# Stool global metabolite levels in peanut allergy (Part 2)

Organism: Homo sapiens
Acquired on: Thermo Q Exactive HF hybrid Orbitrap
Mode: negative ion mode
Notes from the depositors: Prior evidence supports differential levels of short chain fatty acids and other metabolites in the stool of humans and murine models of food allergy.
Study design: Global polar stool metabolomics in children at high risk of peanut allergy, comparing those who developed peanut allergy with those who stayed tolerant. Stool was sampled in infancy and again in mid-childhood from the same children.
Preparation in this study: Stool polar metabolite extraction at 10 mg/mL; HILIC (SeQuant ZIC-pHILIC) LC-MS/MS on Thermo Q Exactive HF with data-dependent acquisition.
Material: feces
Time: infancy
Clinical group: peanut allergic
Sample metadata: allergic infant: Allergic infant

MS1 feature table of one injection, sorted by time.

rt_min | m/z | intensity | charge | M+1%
4.84 | 250.1042 | 5.4e4 | - | -
4.84 | 187.0603 | 4.8e4 | - | -
4.87 | 186.0768 | 1.6e5 | - | -
4.87 | 73.0284 | 1.6e5 | - | -
4.87 | 198.0774 | 1.2e5 | - | -
4.87 | 115.0757 | 1.0e5 | - | -
4.87 | 269.0668 | 7.9e4 | - | -
4.87 | 215.0558 | 7.8e4 | - | -
4.87 | 271.0821 | 6.6e4 | - | -
4.87 | 199.0611 | 5.8e4 | - | -
4.87 | 269.1030 | 5.8e4 | - | -
4.87 | 87.0078 | 5.5e4 | - | -
4.87 | 146.0239 | 4.4e4 | - | -
4.89 | 117.0778 | 1.9e5 | - | -
4.89 | 121.0119 | 9.0e4 | - | -
4.89 | 114.9355 | 6.8e4 | - | -
4.89 | 99.0076 | 6.2e4 | - | -
4.89 | 469.3172 | 5.9e4 | - | -
4.89 | 164.0350 | 5.9e4 | - | -
4.89 | 174.0643 | 5.6e4 | - | -
4.91 | 101.0234 | 2.1e5 | - | -
4.91 | 152.1160 | 1.8e5 | - | -
4.91 | 255.2328 | 1.7e5 | 1 | 23
4.91 | 215.0782 | 1.6e5 | - | -
4.91 | 106.0401 | 1.3e5 | - | -
4.91 | 127.0506 | 1.2e5 | - | -
4.91 | 333.1342 | 1.1e5 | 1 | 35
4.91 | 131.0343 | 9.9e4 | - | -
4.91 | 203.0555 | 9.8e4 | - | -
4.91 | 153.0795 | 7.8e4 | - | -
4.91 | 244.6141 | 7.3e4 | - | -
4.91 | 187.0610 | 6.6e4 | - | -
4.91 | 113.0236 | 6.6e4 | - | -
4.91 | 166.9567 | 6.3e4 | - | -
4.91 | 202.1279 | 5.9e4 | - | -
4.91 | 224.0925 | 5.4e4 | - | -
4.91 | 207.0676 | 5.1e4 | - | -
4.91 | 168.0294 | 5.1e4 | - | -
4.91 | 200.0563 | 4.9e4 | - | -
4.91 | 209.0816 | 4.9e4 | - | -
4.91 | 279.1351 | 4.3e4 | - | -
4.93 | 125.0601 | 2.1e5 | - | -
4.93 | 86.8516 | 9.4e4 | - | -
4.93 | 115.0391 | 6.8e4 | - | -
4.93 | 348.1662 | 5.7e4 | - | -
4.93 | 102.0550 | 4.8e4 | - | -
4.93 | 341.0878 | 4.5e4 | - | -
4.96 | 84.0080 | 3.0e5 | - | -
4.96 | 119.0395 | 9.2e4 | - | -
4.96 | 87.0143 | 9.0e4 | - | -
4.96 | 83.0127 | 8.0e4 | - | -
4.96 | 129.0549 | 7.5e4 | - | -
4.96 | 268.0726 | 7.2e4 | - | -
4.96 | 118.9933 | 6.7e4 | - | -
4.96 | 287.0771 | 6.5e4 | - | -
4.96 | 80.0107 | 6.3e4 | - | -
4.96 | 243.1844 | 5.6e4 | - | -
4.96 | 165.0276 | 4.6e4 | - | -
4.98 | 144.9749 | 2.0e5 | - | -
4.98 | 102.0632 | 1.7e5 | - | -
4.98 | 120.0198 | 1.4e5 | - | -
4.98 | 227.1283 | 1.0e5 | - | -
4.98 | 215.1032 | 9.0e4 | - | -
4.98 | 174.0225 | 6.4e4 | - | -
4.98 | 252.6110 | 5.2e4 | - | -
4.98 | 126.0319 | 5.1e4 | - | -
4.98 | 247.5437 | 4.6e4 | - | -
4.98 | 159.0655 | 4.5e4 | - | -
4.98 | 216.0728 | 4.4e4 | - | -
4.98 | 181.0611 | 4.3e4 | - | -
5.00 | 195.0657 | 3.0e5 | - | -
5.00 | 131.0341 | 1.0e5 | - | -
5.02 | 201.1238 | 2.5e5 | - | -
5.02 | 125.0594 | 1.5e5 | - | -
5.02 | 159.0291 | 1.1e5 | - | -
5.02 | 130.0866 | 8.4e4 | - | -
5.02 | 257.0667 | 7.0e4 | - | -
5.02 | 151.0506 | 6.7e4 | - | -
5.02 | 361.2229 | 6.1e4 | - | -
5.02 | 249.0973 | 5.8e4 | - | -
5.02 | 247.1186 | 5.0e4 | - | -
5.05 | 135.0444 | 2.4e5 | - | -
5.05 | 126.0383 | 2.2e5 | - | -
5.05 | 244.1124 | 2.0e5 | - | -
5.05 | 131.0706 | 1.8e5 | - | -
5.05 | 259.0822 | 6.0e4 | - | -
5.05 | 194.0454 | 6.0e4 | - | -
5.05 | 95.9789 | 5.6e4 | - | -
5.05 | 252.0876 | 5.4e4 | - | -
5.05 | 107.8822 | 4.8e4 | - | -
5.07 | 229.5822 | 1.6e5 | - | -
5.07 | 121.0122 | 1.5e5 | - | -
5.07 | 273.0982 | 6.8e4 | - | -
5.07 | 93.0002 | 6.2e4 | - | -
5.07 | 168.0295 | 6.1e4 | - | -
5.07 | 89.0079 | 5.5e4 | - | -
5.07 | 283.0827 | 5.3e4 | - | -
5.09 | 84.0081 | 2.9e5 | - | -
5.09 | 100.9845 | 2.6e5 | - | -
5.09 | 125.0091 | 1.7e5 | - | -
